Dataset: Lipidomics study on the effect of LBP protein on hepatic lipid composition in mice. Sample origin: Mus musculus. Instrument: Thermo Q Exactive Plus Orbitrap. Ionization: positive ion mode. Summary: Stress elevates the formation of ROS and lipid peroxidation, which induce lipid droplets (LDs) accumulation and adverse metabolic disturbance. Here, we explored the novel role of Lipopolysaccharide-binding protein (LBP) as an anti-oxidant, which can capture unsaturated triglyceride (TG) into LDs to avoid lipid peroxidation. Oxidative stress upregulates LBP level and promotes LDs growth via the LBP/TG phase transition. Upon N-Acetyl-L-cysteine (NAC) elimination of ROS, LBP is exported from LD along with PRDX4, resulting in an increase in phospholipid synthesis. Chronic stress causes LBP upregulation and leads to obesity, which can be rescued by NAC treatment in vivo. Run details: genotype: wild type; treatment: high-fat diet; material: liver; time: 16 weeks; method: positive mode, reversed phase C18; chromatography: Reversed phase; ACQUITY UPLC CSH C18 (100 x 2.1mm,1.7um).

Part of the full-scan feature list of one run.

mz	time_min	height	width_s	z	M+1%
894.855	15.75	1.3e5	7	-	-
1495.959	15.77	1.1e6	8	1	100
908.866	15.77	5.6e5	14	1	68
817.714	15.77	5.5e5	21	-	-
790.695	15.77	5.5e5	21	1	49
962.822	15.77	4.9e5	8	1	56
1517.945	15.77	4.7e5	11	1	82
369.353	15.77	4.1e5	7	1	32
1489.952	15.77	4.1e5	7	1	114
976.836	15.77	3.9e5	7	-	-
916.798	15.77	3.7e5	10	-	-
907.855	15.77	3.3e5	11	-	-
1496.464	15.77	3.1e5	6	-	-
1505.921	15.77	3.1e5	7	1	93
367.251	15.77	2.7e5	7	-	-
1511.931	15.77	2.7e5	7	1	76
367.502	15.77	2.3e5	6	-	-
1527.902	15.77	2.1e5	6	1	110
337.275	15.77	1.9e5	11	-	-
210.080	15.77	1.5e5	8	-	-
1504.922	15.77	1.2e5	7	-	-
819.727	15.77	1.2e5	8	-	-
855.815	15.77	1.1e5	15	-	-
307.191	15.77	1.0e5	24	-	-
627.538	15.79	1.1e6	7	1	40
898.780	15.79	7.1e5	18	-	-
882.841	15.79	3.7e5	44	-	-
914.781	15.79	3.6e5	10	1	46
778.695	15.79	2.5e5	8	1	72
933.771	15.79	1.6e5	10	-	-
539.166	15.79	1.1e5	26	-	-
905.836	15.79	1.1e5	7	-	-
500.324	15.79	1.0e5	10	-	-
1499.994	15.82	1.0e6	10	1	108
886.752	15.82	5.9e5	7	1	60
988.838	15.82	5.5e5	10	1	71
1002.854	15.82	5.4e5	17	1	70
301.543	15.82	4.9e5	10	-	-
959.785	15.82	3.0e5	10	1	87
1521.973	15.82	3.0e5	8	1	76
